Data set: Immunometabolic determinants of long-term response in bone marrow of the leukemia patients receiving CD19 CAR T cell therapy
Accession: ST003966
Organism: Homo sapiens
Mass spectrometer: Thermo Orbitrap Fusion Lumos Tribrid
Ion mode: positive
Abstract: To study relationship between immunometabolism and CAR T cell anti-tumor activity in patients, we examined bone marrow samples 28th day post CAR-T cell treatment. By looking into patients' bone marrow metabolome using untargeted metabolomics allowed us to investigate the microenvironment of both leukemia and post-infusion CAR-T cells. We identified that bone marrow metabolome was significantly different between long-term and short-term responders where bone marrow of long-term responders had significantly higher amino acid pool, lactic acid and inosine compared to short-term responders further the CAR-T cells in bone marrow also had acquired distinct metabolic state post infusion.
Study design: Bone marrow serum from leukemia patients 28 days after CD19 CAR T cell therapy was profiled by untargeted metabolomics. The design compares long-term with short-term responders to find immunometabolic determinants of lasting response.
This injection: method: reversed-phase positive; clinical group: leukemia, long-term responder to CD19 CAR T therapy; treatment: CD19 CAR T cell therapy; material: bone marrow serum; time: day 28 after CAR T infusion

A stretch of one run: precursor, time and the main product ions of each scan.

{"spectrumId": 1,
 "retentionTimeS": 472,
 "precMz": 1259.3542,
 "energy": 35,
 "mass_to_charge": [1259.3523,416.2138,248.1238,440.2136,129.1019,120.0805,398.2031,136.0753,147.0761,270.1445],
 "rel_int": [100,23,10,7,6,6,5,5,5,4]}

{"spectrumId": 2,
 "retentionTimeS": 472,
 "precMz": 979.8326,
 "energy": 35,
 "mass_to_charge": [979.8309,416.2135,977.9408,978.0538,977.7194,120.0804,136.0753,977.8301,978.1655,248.1236],
 "rel_int": [100,69,47,38,36,34,31,31,31,28]}

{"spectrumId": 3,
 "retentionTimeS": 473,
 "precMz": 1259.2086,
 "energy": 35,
 "mass_to_charge": [1259.2102,416.2138,248.1237,440.2136,1257.2101,139.9424,139.9266,129.1018,139.9583,147.0760],
 "rel_int": [100,25,10,8,5,5,5,5,5,5]}

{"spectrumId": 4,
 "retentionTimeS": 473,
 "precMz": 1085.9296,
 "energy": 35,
 "mass_to_charge": [1085.9304,288.1554,1083.9248,1083.8059,120.0804,1084.0529,1084.1790,136.0753,169.0968,1083.6798],
 "rel_int": [100,64,28,28,27,26,25,24,17,16]}

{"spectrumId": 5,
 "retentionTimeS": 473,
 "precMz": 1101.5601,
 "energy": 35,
 "mass_to_charge": [416.2137,248.1235,1099.9364,1099.8108,147.0760,136.0752,1099.6819,120.0803,702.3425,1099.5601],
 "rel_int": [100,41,38,37,36,29,29,28,25,20]}

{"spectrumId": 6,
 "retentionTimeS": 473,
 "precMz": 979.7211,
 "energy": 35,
 "mass_to_charge": [979.7206,416.2136,977.9437,977.8320,977.6084,977.7181,120.0803,248.1235,136.0752,978.0527],
 "rel_int": [100,62,43,42,32,31,28,26,25,22]}

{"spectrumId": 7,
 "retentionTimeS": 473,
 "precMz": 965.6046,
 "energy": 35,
 "mass_to_charge": [965.6049,288.1553,963.4929,120.0804,963.8258,963.6066,178.2846,963.3779,136.0753,963.7104],
 "rel_int": [100,86,45,43,42,41,37,36,35,34]}

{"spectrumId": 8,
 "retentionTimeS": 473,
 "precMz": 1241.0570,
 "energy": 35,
 "mass_to_charge": [1241.0618,288.1554,440.2141,169.0968,129.1018,120.0804,1238.4877,136.0753,137.9099,270.1445],
 "rel_int": [100,15,6,5,4,4,4,4,4,4]}

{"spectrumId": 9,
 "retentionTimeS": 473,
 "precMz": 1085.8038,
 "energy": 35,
 "mass_to_charge": [288.1554,1085.8032,1083.9326,120.0804,178.2846,136.0753,1083.8002,1084.1781,1084.0552,169.0967],
 "rel_int": [100,82,46,41,35,32,24,24,23,23]}

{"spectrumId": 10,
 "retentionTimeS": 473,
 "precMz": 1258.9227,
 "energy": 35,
 "mass_to_charge": [1258.9233,416.2135,248.1234,440.2134,139.9264,1257.0662,139.9105,139.9423,120.0803,398.2027],
 "rel_int": [100,82,30,27,23,20,18,18,18,18]}

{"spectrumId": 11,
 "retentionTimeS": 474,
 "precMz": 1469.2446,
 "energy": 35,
 "mass_to_charge": [1469.2441,416.2136,440.2136,248.1237,129.1017,270.1443,163.2289,163.2474,398.2029,178.2900],
 "rel_int": [100,23,10,9,8,6,5,5,5,5]}

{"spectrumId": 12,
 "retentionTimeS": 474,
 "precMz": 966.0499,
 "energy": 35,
 "mass_to_charge": [288.1549,963.7134,120.0803,963.4962,136.0753,963.9402,963.8251,178.2921,966.0468,963.3790],
 "rel_int": [100,74,53,43,42,40,37,34,34,29]}

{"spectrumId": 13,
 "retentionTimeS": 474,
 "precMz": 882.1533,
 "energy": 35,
 "mass_to_charge": [882.1485,880.0470,416.2135,880.2476,178.2912,120.0803,880.4508,136.0752,880.6458,879.8437],
 "rel_int": [100,49,49,47,42,40,30,30,30,29]}

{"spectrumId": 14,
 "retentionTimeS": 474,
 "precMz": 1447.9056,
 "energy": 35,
 "mass_to_charge": [1447.9010,288.1550,440.2134,129.1018,169.0967,136.0753,120.0804,270.1444,141.1018,422.2021],
 "rel_int": [100,20,13,11,10,6,6,5,5,5]}

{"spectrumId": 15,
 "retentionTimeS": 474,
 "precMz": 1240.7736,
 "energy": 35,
 "mass_to_charge": [1240.7705,288.1549,178.2913,440.2131,120.0803,169.0966,129.1018,1234.7648,137.9098,270.1443],
 "rel_int": [100,24,14,10,9,9,9,8,8,7]}

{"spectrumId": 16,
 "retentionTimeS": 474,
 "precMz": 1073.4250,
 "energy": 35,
 "mass_to_charge": [1073.4259,187.1077,178.2883,120.0805,136.0754,1071.4255,1071.1714,440.2150,1071.0476,1071.2987],
 "rel_int": [100,83,26,23,17,14,13,11,10,10]}

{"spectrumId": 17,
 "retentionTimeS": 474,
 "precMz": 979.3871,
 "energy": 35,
 "mass_to_charge": [416.2132,178.2840,977.6059,977.7177,977.8319,178.2940,120.0803,136.0751,248.1234,979.3866],
 "rel_int": [100,63,58,56,55,41,40,32,32,30]}

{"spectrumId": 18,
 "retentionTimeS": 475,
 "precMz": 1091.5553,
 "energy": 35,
 "mass_to_charge": [178.2901,1091.5560,288.1551,136.0753,1076.5471,1084.8306,120.0804,1089.0557,1088.6772,169.0968],
 "rel_int": [100,92,50,22,20,20,19,19,18,14]}

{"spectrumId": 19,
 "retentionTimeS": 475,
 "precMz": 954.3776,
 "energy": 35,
 "mass_to_charge": [187.1072,178.2870,954.3766,120.0803,136.0751,950.9802,941.6604,440.2115,473.2351,667.8664],
 "rel_int": [100,70,46,29,27,17,16,13,13,13]}

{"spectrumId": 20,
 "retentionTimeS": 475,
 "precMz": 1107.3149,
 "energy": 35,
 "mass_to_charge": [1107.3101,178.2874,416.2131,1105.0616,1038.0955,120.0803,1095.0034,1105.4315,248.1232,1086.1685],
 "rel_int": [100,68,42,21,18,16,15,13,13,12]}

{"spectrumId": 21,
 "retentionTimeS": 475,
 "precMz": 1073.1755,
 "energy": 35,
 "mass_to_charge": [187.1073,178.2878,1073.1677,136.0752,440.2129,120.0803,1071.4154,1071.1746,1061.9745,1068.4021],
 "rel_int": [100,58,51,21,19,17,16,16,15,15]}

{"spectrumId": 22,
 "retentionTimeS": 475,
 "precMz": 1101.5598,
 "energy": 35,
 "mass_to_charge": [178.2851,1099.9321,416.2135,248.1233,120.0803,178.2948,136.0753,147.0759,417.2168,702.3385],
 "rel_int": [100,70,65,28,28,27,25,20,17,16]}

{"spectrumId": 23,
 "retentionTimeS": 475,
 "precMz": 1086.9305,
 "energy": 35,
 "mass_to_charge": [1084.0502,178.2852,288.1549,1084.2893,120.0803,1084.5480,1083.2374,136.0751,1086.9238,1071.2939],
 "rel_int": [100,85,82,62,40,39,35,35,33,32]}

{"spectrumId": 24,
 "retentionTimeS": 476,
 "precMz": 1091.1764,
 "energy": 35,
 "mass_to_charge": [1091.1801,178.2928,178.2828,288.1550,1088.8046,120.0803,1071.8137,136.0752,1087.2902,1087.9556],
 "rel_int": [100,82,55,47,36,28,26,26,24,24]}

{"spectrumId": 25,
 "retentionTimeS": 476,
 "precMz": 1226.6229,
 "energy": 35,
 "mass_to_charge": [1226.6219,187.1073,120.0804,149.6150,136.0752,440.2126,149.6047,149.6251,136.3217,136.2900],
 "rel_int": [100,18,7,5,5,4,4,4,3,3]}

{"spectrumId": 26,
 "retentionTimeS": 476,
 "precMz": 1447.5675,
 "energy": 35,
 "mass_to_charge": [1447.5615,288.1550,149.6154,440.2133,129.1017,149.6050,169.0966,149.6253,120.0803,1420.1011],
 "rel_int": [100,25,15,13,12,12,11,11,10,9]}

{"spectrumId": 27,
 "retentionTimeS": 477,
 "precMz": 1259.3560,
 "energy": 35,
 "mass_to_charge": [1259.3499,416.2130,178.2919,248.1235,440.2130,1257.3442,417.2155,1228.9558,178.2821,120.0803],
 "rel_int": [100,21,11,7,6,5,4,4,4,4]}

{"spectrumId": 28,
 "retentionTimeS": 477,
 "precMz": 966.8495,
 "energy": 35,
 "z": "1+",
 "mass_to_charge": [120.0803,86.0961,84.0806,129.1019,84.0442,138.0547,153.9090,130.9925,226.2620,254.2570],
 "rel_int": [100,91,69,69,68,42,35,33,31,31]}

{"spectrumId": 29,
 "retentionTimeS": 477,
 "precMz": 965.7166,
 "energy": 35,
 "mass_to_charge": [178.2870,288.1547,965.7167,120.0803,963.6047,963.3766,136.0752,963.4877,939.1564,941.6200],
 "rel_int": [100,61,47,40,33,33,32,25,25,24]}

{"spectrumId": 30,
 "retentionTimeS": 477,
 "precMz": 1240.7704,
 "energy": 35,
 "mass_to_charge": [1240.7712,178.2906,288.1550,120.0803,440.2124,1229.7780,1234.7751,1238.1853,270.1442,136.0752],
 "rel_int": [100,47,30,16,13,13,13,13,13,12]}

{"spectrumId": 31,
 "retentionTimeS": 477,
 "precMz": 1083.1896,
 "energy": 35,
 "mass_to_charge": [1083.1890,416.2137,120.0803,136.0752,1080.8126,147.0759,1080.5591,1080.6860,248.1236,702.3412],
 "rel_int": [100,86,41,35,35,32,32,32,31,23]}

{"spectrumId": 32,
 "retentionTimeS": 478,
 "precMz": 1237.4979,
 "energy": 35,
 "mass_to_charge": [1237.4967,416.2137,178.2885,248.1235,440.2139,120.0803,129.1017,136.0753,1235.3529,398.2028],
 "rel_int": [100,17,9,8,6,5,5,5,4,4]}

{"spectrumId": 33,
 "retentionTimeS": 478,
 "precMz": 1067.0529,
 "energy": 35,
 "mass_to_charge": [1067.0568,288.1554,1064.5537,1064.6809,120.0804,1052.0479,1064.9327,178.2912,136.0753,1064.8102],
 "rel_int": [100,76,35,27,27,27,24,23,22,21]}

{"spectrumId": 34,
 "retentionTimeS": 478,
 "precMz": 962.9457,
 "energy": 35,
 "mass_to_charge": [962.9427,416.2133,960.7180,961.0541,120.0803,960.9398,960.8319,248.1235,136.0752,702.3407],
 "rel_int": [100,93,62,48,46,42,42,39,38,35]}

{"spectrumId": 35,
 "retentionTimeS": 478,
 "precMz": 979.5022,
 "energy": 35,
 "mass_to_charge": [178.2870,416.2133,977.9420,120.0803,136.0752,977.8339,979.4875,963.0485,147.0759,961.3209],
 "rel_int": [100,47,46,25,21,20,19,16,16,16]}

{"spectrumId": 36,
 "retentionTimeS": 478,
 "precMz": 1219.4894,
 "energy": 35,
 "mass_to_charge": [1219.4923,288.1552,120.0804,178.2915,169.0967,440.2138,136.0753,129.1018,141.1019,135.4814],
 "rel_int": [100,16,7,6,6,6,5,5,4,4]}

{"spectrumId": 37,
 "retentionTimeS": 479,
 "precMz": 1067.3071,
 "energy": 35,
 "mass_to_charge": [288.1553,1067.3079,1064.6810,178.2908,120.0804,1064.8080,136.0753,1064.9304,1064.5471,440.2135],
 "rel_int": [100,80,54,47,43,41,35,33,24,18]}

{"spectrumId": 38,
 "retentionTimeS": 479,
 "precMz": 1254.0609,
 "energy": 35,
 "mass_to_charge": [1242.4962,1242.6406,1242.3530,1242.2096,1242.7834,1242.9264,1242.0654,1243.0698,416.2136,1243.2146],
 "rel_int": [100,91,81,66,63,50,35,30,17,16]}

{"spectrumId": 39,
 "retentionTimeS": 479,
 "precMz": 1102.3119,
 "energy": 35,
 "mass_to_charge": [1102.3090,416.2130,120.0803,149.6093,149.6198,248.1234,1099.8063,136.0752,1100.0549,149.5995],
 "rel_int": [100,52,28,28,26,26,21,19,18,17]}

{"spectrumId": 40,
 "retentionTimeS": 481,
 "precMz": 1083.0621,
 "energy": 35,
 "mass_to_charge": [1083.0614,178.2838,416.2130,178.2953,1081.0607,120.0803,1080.8253,136.0750,1047.5692,1077.7999],
 "rel_int": [100,64,37,36,32,30,29,29,29,24]}

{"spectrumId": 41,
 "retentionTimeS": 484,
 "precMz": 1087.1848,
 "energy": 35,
 "mass_to_charge": [416.2133,178.2910,1087.1891,248.1234,702.3401,147.0759,120.0803,1084.3628,136.0752,398.2025],
 "rel_int": [100,61,49,45,38,35,34,33,32,24]}

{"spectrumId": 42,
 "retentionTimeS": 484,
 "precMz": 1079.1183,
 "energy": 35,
 "mass_to_charge": [288.1550,416.2132,1079.1113,178.2876,120.0803,136.0752,1071.8501,248.1235,702.3407,270.1442],
 "rel_int": [100,97,85,78,74,62,35,32,32,30]}

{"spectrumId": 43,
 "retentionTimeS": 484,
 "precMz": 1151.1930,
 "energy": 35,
 "mass_to_charge": [416.2131,288.1548,178.2902,136.0752,120.0803,702.3397,1148.1180,248.1234,270.1441,147.0760],
 "rel_int": [100,98,74,46,44,31,31,29,29,26]}

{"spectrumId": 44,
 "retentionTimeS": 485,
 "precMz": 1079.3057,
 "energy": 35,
 "mass_to_charge": [178.2870,416.2129,288.1551,120.0803,1079.3046,136.0752,248.1234,702.3401,1074.7581,574.2812],
 "rel_int": [100,73,67,55,49,48,35,27,27,26]}

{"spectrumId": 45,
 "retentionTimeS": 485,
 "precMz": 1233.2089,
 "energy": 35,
 "mass_to_charge": [416.2130,178.2859,288.1549,1230.0052,248.1234,1230.1898,1229.8297,136.0751,147.0760,1228.1790],
 "rel_int": [100,83,79,39,32,31,28,28,26,25]}

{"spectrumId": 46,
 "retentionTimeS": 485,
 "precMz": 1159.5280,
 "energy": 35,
 "mass_to_charge": [416.2131,178.2886,1159.5121,248.1236,1156.9219,702.3398,147.0759,120.0803,136.0753,1154.5856],
 "rel_int": [100,92,88,40,30,26,25,25,18,13]}

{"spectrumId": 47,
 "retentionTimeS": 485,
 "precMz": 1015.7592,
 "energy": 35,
 "mass_to_charge": [178.2887,120.0803,288.1549,416.2129,136.0751,1012.3403,147.0760,702.3407,270.1443,248.1230],
 "rel_int": [100,100,99,84,77,40,34,32,31,31]}

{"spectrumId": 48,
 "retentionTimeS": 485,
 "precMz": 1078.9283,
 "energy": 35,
 "mass_to_charge": [178.2859,416.2131,288.1550,120.0804,136.0753,1076.8121,147.0760,1077.3026,270.1443,702.3400],
 "rel_int": [100,83,74,64,43,37,31,31,29,29]}

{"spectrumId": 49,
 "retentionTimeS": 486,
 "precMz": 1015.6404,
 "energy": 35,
 "mass_to_charge": [416.2132,288.1549,178.2842,120.0803,136.0752,702.3408,178.2942,147.0758,909.8296,248.1234],
 "rel_int": [100,93,88,87,65,52,47,38,38,35]}

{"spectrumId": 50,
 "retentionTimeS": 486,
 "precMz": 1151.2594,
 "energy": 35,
 "mass_to_charge": [416.2129,288.1549,149.6171,149.6069,120.0803,136.0751,149.6270,702.3427,1149.1064,1146.3204],
 "rel_int": [100,79,54,48,48,48,40,34,31,31]}

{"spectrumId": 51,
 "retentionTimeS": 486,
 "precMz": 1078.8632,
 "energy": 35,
 "mass_to_charge": [416.2132,288.1551,178.2897,120.0804,136.0752,248.1231,702.3412,1078.8684,1076.4232,417.2161],
 "rel_int": [100,86,85,71,51,36,35,33,32,29]}

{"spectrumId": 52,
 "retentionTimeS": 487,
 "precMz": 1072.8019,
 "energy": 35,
 "mass_to_charge": [178.2863,187.1073,416.2131,120.0802,1070.2407,1069.8500,1066.6200,1065.7999,1069.6613,1066.7458],
 "rel_int": [100,21,17,13,11,10,10,9,9,9]}

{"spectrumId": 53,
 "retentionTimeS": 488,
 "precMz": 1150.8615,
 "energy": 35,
 "mass_to_charge": [178.2870,416.2133,288.1552,120.0803,136.0753,248.1236,1144.2484,147.0760,1145.6606,1146.0054],
 "rel_int": [100,74,71,45,36,31,27,25,22,21]}

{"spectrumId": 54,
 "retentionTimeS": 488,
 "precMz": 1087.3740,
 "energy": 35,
 "mass_to_charge": [416.2130,178.2912,702.3398,120.0803,248.1234,147.0759,136.0751,1084.4373,417.2160,1083.4397],
 "rel_int": [100,56,43,40,38,32,29,25,23,19]}

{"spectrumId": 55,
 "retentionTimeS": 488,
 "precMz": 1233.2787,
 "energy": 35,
 "mass_to_charge": [416.2134,288.1549,248.1235,1230.1426,120.0803,702.3409,136.0752,1230.8459,1228.3478,147.0759],
 "rel_int": [100,89,39,30,29,29,28,26,26,25]}

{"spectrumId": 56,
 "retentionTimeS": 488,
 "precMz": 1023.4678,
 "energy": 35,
 "mass_to_charge": [416.2132,147.0759,120.0803,248.1235,702.3399,136.0751,149.6140,149.6037,149.6241,1019.1631],
 "rel_int": [100,50,46,43,42,40,39,29,27,24]}

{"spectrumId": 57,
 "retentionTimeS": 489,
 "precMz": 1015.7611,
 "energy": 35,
 "mass_to_charge": [416.2128,120.0803,136.0751,288.1547,149.6113,149.6215,149.6010,270.1442,147.0760,248.1234],
 "rel_int": [100,81,69,69,47,37,33,33,33,32]}

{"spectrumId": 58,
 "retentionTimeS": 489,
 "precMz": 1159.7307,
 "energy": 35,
 "mass_to_charge": [416.2131,178.2842,248.1233,147.0760,1159.7201,702.3401,178.2942,120.0803,1156.5356,1155.1899],
 "rel_int": [100,40,36,29,29,27,24,22,21,20]}

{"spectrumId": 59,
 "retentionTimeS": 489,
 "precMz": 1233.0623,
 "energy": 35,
 "mass_to_charge": [1233.0642,416.2130,288.1548,1229.2139,149.6155,1228.8590,248.1233,120.0802,1229.6843,702.3397],
 "rel_int": [100,99,92,42,39,34,33,30,29,28]}

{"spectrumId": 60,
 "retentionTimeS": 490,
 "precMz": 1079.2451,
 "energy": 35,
 "mass_to_charge": [288.1550,416.2133,1076.2527,120.0803,178.2876,136.0751,248.1233,1077.2356,702.3406,1067.2607],
 "rel_int": [100,99,70,69,63,59,40,39,36,32]}

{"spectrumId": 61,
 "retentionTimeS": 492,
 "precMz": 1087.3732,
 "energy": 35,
 "mass_to_charge": [416.2132,178.2866,248.1233,702.3406,120.0803,147.0759,1082.6669,1085.0621,1085.6731,1084.3541],
 "rel_int": [100,79,35,33,28,25,22,21,19,19]}

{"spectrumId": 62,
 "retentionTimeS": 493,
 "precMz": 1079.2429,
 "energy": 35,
 "mass_to_charge": [178.2891,416.2130,288.1549,136.0752,120.0803,1075.3518,702.3412,1074.6133,1052.4521,147.0760],
 "rel_int": [100,63,48,37,31,24,24,21,18,18]}

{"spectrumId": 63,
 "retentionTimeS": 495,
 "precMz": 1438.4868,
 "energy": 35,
 "mass_to_charge": [416.2133,288.1549,270.1441,159.8392,159.8577,159.8485,1436.8931,1434.8918,169.0967,159.8299],
 "rel_int": [100,64,28,27,24,24,23,23,23,21]}

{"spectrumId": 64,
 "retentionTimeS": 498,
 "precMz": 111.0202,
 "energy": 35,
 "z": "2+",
 "mass_to_charge": [88.5028,116.9615,43.0177,42.0336,88.0039,100.0108,55.0540,79.4975,115.9636,97.5080],
 "rel_int": [100,43,29,26,19,18,12,11,11,9]}

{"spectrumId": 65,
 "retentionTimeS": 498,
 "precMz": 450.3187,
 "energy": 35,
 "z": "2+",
 "mass_to_charge": [414.3000,339.2679,321.2576,89.0596,76.0392,201.1637,158.0811,133.0858,161.1324,215.1794],
 "rel_int": [100,23,16,14,9,9,8,8,7,6]}

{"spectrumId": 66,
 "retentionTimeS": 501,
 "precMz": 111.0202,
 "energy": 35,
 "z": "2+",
 "mass_to_charge": [88.5031,116.9618,42.0338,100.0110,43.0178,88.0042,115.9639,79.4978,75.9352,97.0094],
 "rel_int": [100,51,25,23,21,20,14,14,9,8]}

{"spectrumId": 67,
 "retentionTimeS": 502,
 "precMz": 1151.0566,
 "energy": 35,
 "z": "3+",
 "mass_to_charge": [120.0803,136.0751,129.1017,416.2130,288.1551,169.0966,248.1230,270.1443,147.0759,1224.3246],
 "rel_int": [100,67,54,53,47,24,21,21,20,19]}

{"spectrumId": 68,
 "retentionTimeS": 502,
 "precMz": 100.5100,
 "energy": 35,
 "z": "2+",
 "mass_to_charge": [60.0442,43.0177,59.0602,149.6130,42.0336,149.6229,55.0540,149.6028,44.0129,58.0285],
 "rel_int": [100,57,15,12,10,9,9,8,6,6]}

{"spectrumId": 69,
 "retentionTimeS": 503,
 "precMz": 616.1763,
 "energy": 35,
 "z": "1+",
 "mass_to_charge": [616.1757,557.1621,498.1492,89.0593,147.1012,103.0750,104.1065,103.0389,377.6786,492.4225],
 "rel_int": [100,65,38,6,3,3,3,3,3,2]}

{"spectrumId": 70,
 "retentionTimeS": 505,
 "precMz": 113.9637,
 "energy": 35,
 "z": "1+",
 "mass_to_charge": [71.0288,80.0341,42.0336,82.0135,62.0235,40.9871,58.9976,44.0493,100.0240,41.0384],
 "rel_int": [100,17,13,10,9,7,7,5,4,4]}

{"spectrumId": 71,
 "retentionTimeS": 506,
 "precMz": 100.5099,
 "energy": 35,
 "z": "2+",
 "mass_to_charge": [60.0441,43.0177,59.0601,55.0540,178.2876,42.0337,58.0285,44.0129,56.0492,72.0441],
 "rel_int": [100,58,13,9,9,9,5,4,4,3]}

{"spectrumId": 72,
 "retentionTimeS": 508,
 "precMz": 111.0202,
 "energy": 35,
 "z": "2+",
 "mass_to_charge": [88.5029,116.9616,100.0108,97.5081,42.0337,43.0177,134.9721,97.0092,115.9637,75.9351],
 "rel_int": [100,49,47,33,33,18,17,13,10,9]}

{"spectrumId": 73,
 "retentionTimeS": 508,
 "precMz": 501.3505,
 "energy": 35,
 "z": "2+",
 "mass_to_charge": [89.0594,133.0855,147.1012,103.0750,101.0594,87.0437,177.1116,191.1274,149.6071,149.6175],
 "rel_int": [100,53,29,26,16,15,12,12,10,10]}

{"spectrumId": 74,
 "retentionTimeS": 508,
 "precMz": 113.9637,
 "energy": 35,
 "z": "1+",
 "mass_to_charge": [71.0288,80.0341,42.0337,62.0235,82.0134,40.9871,58.9976,44.0493,43.0177,41.0384],
 "rel_int": [100,18,14,10,10,8,7,4,4,4]}

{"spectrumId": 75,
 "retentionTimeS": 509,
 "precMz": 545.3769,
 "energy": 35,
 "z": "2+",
 "mass_to_charge": [89.0593,133.0853,486.2657,147.1010,104.1065,103.0749,87.0436,191.1272,101.0592,177.1116],
 "rel_int": [100,54,29,25,24,23,17,15,14,14]}

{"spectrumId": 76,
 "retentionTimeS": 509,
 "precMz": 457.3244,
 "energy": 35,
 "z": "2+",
 "mass_to_charge": [89.0594,133.0855,147.1012,103.0750,101.0594,87.0438,191.1273,178.2925,205.1432,224.0627],
 "rel_int": [100,48,34,34,18,17,17,11,10,9]}

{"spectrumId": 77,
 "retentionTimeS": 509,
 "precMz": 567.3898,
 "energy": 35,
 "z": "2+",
 "mass_to_charge": [89.0594,133.0856,147.1013,103.0750,87.0438,101.0594,191.1275,177.1118,178.2915,235.1538],
 "rel_int": [100,66,24,19,18,14,14,12,11,8]}

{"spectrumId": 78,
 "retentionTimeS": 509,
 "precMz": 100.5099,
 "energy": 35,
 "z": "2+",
 "mass_to_charge": [60.0442,43.0177,59.0601,149.6156,42.0337,55.0540,149.6055,149.6257,58.0285,44.0129],
 "rel_int": [100,62,13,12,12,11,9,8,6,5]}

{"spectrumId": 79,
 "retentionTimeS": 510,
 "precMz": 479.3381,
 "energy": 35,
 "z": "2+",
 "mass_to_charge": [89.0594,133.0855,103.0750,147.1012,191.1273,87.0437,178.2920,101.0594,177.1117,249.1690],
 "rel_int": [100,59,30,28,17,16,13,12,10,8]}

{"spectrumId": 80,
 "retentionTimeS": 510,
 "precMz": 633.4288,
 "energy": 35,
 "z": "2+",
 "mass_to_charge": [133.0854,89.0593,149.6167,149.6062,149.6267,299.1387,149.5966,103.0749,177.1115,616.4333],
 "rel_int": [100,93,55,45,31,28,26,26,26,22]}

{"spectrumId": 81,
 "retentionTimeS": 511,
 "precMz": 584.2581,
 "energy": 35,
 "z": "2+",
 "mass_to_charge": [584.2570,297.1231,298.1263,299.1379,566.2464,300.1422,269.1281,524.2360,178.2872,279.1122],
 "rel_int": [100,35,25,2,2,2,1,1,1,1]}

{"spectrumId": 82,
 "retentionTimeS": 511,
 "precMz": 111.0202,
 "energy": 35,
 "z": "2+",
 "mass_to_charge": [88.5028,116.9615,100.0108,42.0337,79.4976,88.0039,43.0177,75.9350,97.5081,115.9637],
 "rel_int": [100,44,20,17,12,10,10,8,7,6]}

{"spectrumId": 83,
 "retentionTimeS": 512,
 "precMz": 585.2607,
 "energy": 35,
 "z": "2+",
 "mass_to_charge": [585.2601,298.1263,149.6119,299.1293,149.6222,297.1233,149.6021,149.6317,149.5927,178.2906],
 "rel_int": [100,26,23,21,18,17,15,10,9,6]}

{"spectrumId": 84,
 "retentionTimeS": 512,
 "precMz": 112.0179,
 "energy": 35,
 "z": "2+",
 "mass_to_charge": [88.5028,100.0108,116.9615,97.5081,42.0336,134.9720,75.9350,93.9456,157.9879,58.9324],
 "rel_int": [100,53,50,36,25,22,11,5,5,4]}

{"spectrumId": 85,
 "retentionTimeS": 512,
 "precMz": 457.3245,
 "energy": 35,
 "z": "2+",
 "mass_to_charge": [89.0596,133.0858,103.0752,147.1015,149.6177,191.1277,149.6073,101.0596,177.1122,149.6276],
 "rel_int": [100,73,30,27,21,19,19,16,15,12]}

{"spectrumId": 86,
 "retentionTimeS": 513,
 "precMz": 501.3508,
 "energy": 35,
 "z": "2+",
 "mass_to_charge": [89.0594,133.0855,177.1118,147.1012,103.0749,191.1275,87.0438,101.0594,131.0698,235.1537],
 "rel_int": [100,62,19,19,16,14,13,12,7,7]}

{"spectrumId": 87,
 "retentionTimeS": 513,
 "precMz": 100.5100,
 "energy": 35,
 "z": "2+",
 "mass_to_charge": [60.0441,43.0177,59.0601,55.0540,42.0337,44.0129,58.0285,178.2878,56.0493,72.0442],
 "rel_int": [100,50,12,9,8,5,4,4,3,3]}

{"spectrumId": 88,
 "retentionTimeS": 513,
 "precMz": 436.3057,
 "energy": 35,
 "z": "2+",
 "mass_to_charge": [436.3047,85.0280,275.1998,178.2896,89.0593,107.0487,133.0855,97.0646,377.2307,147.1012],
 "rel_int": [100,48,10,9,9,9,4,3,2,2]}

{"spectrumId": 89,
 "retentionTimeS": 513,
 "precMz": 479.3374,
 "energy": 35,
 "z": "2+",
 "mass_to_charge": [89.0594,133.0854,103.0749,191.1274,147.1013,177.1117,101.0593,87.0437,178.2920,235.1537],
 "rel_int": [100,64,22,17,17,16,15,13,13,10]}

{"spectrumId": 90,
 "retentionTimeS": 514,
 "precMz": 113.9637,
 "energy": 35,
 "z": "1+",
 "mass_to_charge": [71.0288,80.0341,42.0337,62.0235,82.0135,40.9871,58.9976,100.0240,41.0384,44.0493],
 "rel_int": [100,20,16,14,10,8,7,5,4,4]}

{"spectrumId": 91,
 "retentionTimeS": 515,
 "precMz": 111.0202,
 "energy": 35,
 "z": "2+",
 "mass_to_charge": [88.5029,116.9615,42.0337,100.0108,43.0177,79.4976,75.9351,88.0039,97.5081,134.9721],
 "rel_int": [100,44,20,19,9,9,8,7,7,5]}

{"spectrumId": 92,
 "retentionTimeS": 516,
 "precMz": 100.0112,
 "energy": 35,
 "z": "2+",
 "mass_to_charge": [178.2893,55.0540,43.0177,44.0129,58.0285,56.0492,72.0442,55.0176,50.7250,44.0211],
 "rel_int": [100,80,73,62,61,43,41,35,27,24]}

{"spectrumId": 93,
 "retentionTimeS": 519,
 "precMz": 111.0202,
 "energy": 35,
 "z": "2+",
 "mass_to_charge": [88.5029,116.9615,100.0108,42.0337,79.4976,75.9351,43.0177,88.0040,97.5081,134.9721],
 "rel_int": [100,46,23,20,15,9,9,6,6,5]}

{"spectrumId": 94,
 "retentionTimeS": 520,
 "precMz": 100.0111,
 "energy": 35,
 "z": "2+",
 "mass_to_charge": [43.0177,149.6095,55.0540,149.6199,58.0285,149.5996,44.0129,149.6295,72.0441,56.0492],
 "rel_int": [100,71,61,61,47,43,40,35,28,25]}

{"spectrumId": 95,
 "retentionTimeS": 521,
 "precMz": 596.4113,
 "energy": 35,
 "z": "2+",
 "mass_to_charge": [89.0594,133.0854,178.2911,147.1011,103.0749,177.1119,87.0438,101.0593,191.1274,235.1532],
 "rel_int": [100,86,30,28,23,22,16,16,15,12]}

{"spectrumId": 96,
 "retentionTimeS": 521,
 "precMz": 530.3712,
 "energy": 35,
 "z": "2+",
 "mass_to_charge": [89.0592,355.0706,133.0853,145.1217,513.3628,147.1010,103.0748,87.0435,101.0955,189.1479],
 "rel_int": [100,54,40,25,24,19,19,13,12,10]}

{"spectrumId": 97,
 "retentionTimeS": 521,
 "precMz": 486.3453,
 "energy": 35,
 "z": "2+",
 "mass_to_charge": [89.0594,469.3361,133.0855,145.1219,103.0749,147.1012,101.0957,101.0593,87.0437,203.1636],
 "rel_int": [100,31,29,27,23,21,14,11,10,9]}

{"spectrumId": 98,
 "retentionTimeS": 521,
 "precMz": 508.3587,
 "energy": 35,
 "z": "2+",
 "mass_to_charge": [89.0594,133.0855,147.1012,103.0750,191.1274,101.0594,87.0438,104.1066,178.2917,177.1118],
 "rel_int": [100,54,33,31,17,15,14,10,9,9]}

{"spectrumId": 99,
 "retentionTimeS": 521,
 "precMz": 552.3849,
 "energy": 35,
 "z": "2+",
 "mass_to_charge": [89.0594,133.0856,147.1012,103.0750,191.1275,87.0438,177.1119,101.0594,184.0731,104.1066],
 "rel_int": [100,65,23,20,16,16,14,12,7,6]}

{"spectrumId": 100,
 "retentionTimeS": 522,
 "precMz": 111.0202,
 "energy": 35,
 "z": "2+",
 "mass_to_charge": [88.5029,116.9615,100.0108,42.0337,97.5081,134.9721,75.9351,43.0177,97.0092,115.9637],
 "rel_int": [100,51,33,25,22,10,10,9,6,5]}

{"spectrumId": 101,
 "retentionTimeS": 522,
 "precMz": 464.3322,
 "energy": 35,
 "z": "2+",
 "mass_to_charge": [89.0594,133.0855,103.0750,147.1012,178.2895,101.0593,191.1273,87.0437,205.1428,97.0644],
 "rel_int": [100,44,43,37,19,18,15,14,12,8]}

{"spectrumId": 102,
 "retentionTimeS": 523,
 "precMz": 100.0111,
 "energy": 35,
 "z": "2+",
 "mass_to_charge": [43.0177,178.2860,55.0540,58.0285,44.0129,55.0176,72.0806,72.0441,56.0492,50.7254],
 "rel_int": [100,93,58,45,42,32,31,27,25,20]}

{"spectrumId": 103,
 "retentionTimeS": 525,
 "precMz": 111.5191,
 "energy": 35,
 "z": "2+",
 "mass_to_charge": [88.5029,116.9616,100.0108,42.0337,97.5081,75.9351,134.9720,43.0177,97.0092,88.0040],
 "rel_int": [100,50,25,20,14,10,8,5,4,4]}

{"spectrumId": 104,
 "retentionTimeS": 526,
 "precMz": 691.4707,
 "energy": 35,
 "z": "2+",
 "mass_to_charge": [133.0854,147.1011,178.2878,103.0749,191.1273,101.0592,177.1116,691.4698,161.1165,235.1535],
 "rel_int": [100,33,32,32,24,21,20,18,13,12]}

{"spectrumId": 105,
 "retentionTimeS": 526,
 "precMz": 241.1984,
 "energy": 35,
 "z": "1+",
 "mass_to_charge": [75.0258,93.0363,116.0522,43.0177,241.1977,115.0568,95.0852,55.0540,59.0309,77.0226],
 "rel_int": [100,71,8,5,4,3,3,3,3,3]}

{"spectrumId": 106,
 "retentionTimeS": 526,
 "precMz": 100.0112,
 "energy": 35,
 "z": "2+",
 "mass_to_charge": [55.0540,43.0176,58.0285,56.0492,72.0805,72.0441,44.0130,55.0177,83.0126,82.0648],
 "rel_int": [100,79,62,45,42,39,39,38,33,33]}

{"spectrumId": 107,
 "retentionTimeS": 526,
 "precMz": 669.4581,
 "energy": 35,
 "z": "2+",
 "mass_to_charge": [89.0593,133.0854,147.1010,103.0749,149.6095,191.1274,177.1117,149.6198,669.4574,101.0593],
 "rel_int": [100,97,41,31,30,29,27,27,26,21]}

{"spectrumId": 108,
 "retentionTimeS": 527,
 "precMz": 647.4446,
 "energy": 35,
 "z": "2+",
 "mass_to_charge": [89.0593,133.0854,147.1011,177.1116,103.0749,191.1270,101.0592,647.4421,315.1331,184.0732],
 "rel_int": [100,85,35,27,25,23,20,17,13,13]}

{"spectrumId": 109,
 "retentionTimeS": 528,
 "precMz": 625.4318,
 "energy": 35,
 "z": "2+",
 "mass_to_charge": [89.0593,133.0854,147.1011,103.0749,191.1273,177.1116,205.1428,101.0593,87.0437,625.4281],
 "rel_int": [100,85,46,35,22,19,19,18,17,14]}

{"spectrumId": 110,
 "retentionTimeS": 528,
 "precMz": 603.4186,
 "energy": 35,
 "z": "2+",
 "mass_to_charge": [89.0593,133.0854,147.1010,103.0749,191.1273,101.0593,205.1427,87.0437,177.1117,249.1690],
 "rel_int": [100,78,52,35,23,20,18,18,16,15]}

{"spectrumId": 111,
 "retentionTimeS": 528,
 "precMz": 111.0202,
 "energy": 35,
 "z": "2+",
 "mass_to_charge": [88.5029,100.0108,116.9615,97.5081,42.0337,134.9721,75.9351,43.0177,157.9880,115.9637],
 "rel_int": [100,60,55,42,30,25,12,8,7,6]}

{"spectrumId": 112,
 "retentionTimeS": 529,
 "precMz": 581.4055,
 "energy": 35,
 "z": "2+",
 "mass_to_charge": [89.0593,133.0854,147.1011,103.0749,191.1273,101.0593,177.1117,572.8913,205.1428,87.0437],
 "rel_int": [100,81,51,38,30,21,17,16,14,14]}

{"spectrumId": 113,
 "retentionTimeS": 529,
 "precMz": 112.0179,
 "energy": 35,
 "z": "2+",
 "mass_to_charge": [88.5029,116.9616,100.0108,42.0337,97.5081,75.9351,134.9721,89.0045,93.9456,79.4975],
 "rel_int": [100,52,26,21,16,10,10,4,3,3]}

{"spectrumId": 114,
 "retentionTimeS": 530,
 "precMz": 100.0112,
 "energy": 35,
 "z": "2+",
 "mass_to_charge": [43.0177,55.0540,58.0285,44.0129,55.0175,72.0441,56.0492,72.0806,44.0493,82.0650],
 "rel_int": [100,90,73,62,41,39,38,29,27,27]}

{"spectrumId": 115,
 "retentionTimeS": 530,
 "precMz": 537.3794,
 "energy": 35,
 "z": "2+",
 "mass_to_charge": [89.0594,133.0855,103.0750,147.1012,87.0437,101.0593,178.2891,191.1274,205.1431,177.1116],
 "rel_int": [100,48,44,32,21,17,16,15,12,10]}

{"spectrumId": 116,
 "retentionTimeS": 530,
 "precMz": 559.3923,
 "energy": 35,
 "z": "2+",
 "mass_to_charge": [89.0594,133.0855,103.0750,147.1013,87.0438,101.0593,191.1274,149.6161,177.1117,149.6058],
 "rel_int": [100,60,29,27,16,16,16,11,11,10]}

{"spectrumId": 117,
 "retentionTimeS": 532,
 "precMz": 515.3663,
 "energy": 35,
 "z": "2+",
 "mass_to_charge": [89.0594,133.0856,103.0750,147.1012,101.0594,87.0438,191.1274,302.0406,205.1429,161.1168],
 "rel_int": [100,50,42,37,20,17,17,15,14,11]}

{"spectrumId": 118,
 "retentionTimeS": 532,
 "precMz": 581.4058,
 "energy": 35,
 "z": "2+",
 "mass_to_charge": [133.0854,89.0594,147.1011,191.1272,103.0750,177.1117,235.1536,87.0437,178.2905,101.0593],
 "rel_int": [100,100,36,34,30,26,21,17,17,16]}
